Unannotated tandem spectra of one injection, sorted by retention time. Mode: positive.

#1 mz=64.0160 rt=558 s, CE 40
59.4015  1000

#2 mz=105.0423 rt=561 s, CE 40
64.0159  1000
73.8203  722
80.1183  845
80.9097  826
86.5253  787

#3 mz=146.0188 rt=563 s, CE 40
54.0539  58
94.0549  80
104.9923  1000
116.9227  79

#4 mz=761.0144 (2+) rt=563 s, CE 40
104.9923  548
186.9954  1000
268.9987  311

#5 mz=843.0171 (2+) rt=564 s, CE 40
186.9953  1000
268.9987  539

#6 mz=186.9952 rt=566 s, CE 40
51.5278  30
54.4962  28
59.0058  24
63.2362  30
64.8050  27
65.5073  30
80.6741  31
83.0075  30
104.6214  31
104.9924  1000

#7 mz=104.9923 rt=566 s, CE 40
51.2235  325
53.2747  337
56.5384  388
64.0159  1000
69.2226  332
69.3635  367
85.3256  410

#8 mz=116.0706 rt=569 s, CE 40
70.0652  1000
116.0708  278

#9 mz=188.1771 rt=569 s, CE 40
57.0312  41
95.0916  49
104.9924  1000
105.9956  866

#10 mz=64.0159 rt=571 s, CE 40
53.1367  1000
54.3358  968

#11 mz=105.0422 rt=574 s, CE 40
51.3362  471
51.7666  504
57.9769  562
64.0160  720
64.1757  608
68.3446  598
91.8511  1000

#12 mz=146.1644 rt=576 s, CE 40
56.6984  47
61.2849  43
63.1407  47
67.7465  49
104.9923  1000
120.5403  53

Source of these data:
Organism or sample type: Mus musculus
Mass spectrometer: Thermo Q Exactive Plus Orbitrap
Study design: Bone marrow-derived macrophages from wild-type and ApoE-knockout mice were profiled by HILIC LC-MS metabolomics to test how ApoE affects mitochondrial and central carbon metabolism. Wild-type cells were also stimulated with IL-4.
Dose: 20 ng/mL
Material: bone marrow-derived macrophages
Time: 16 hours
Treatment: IL-4
Genotype: wild type
Study: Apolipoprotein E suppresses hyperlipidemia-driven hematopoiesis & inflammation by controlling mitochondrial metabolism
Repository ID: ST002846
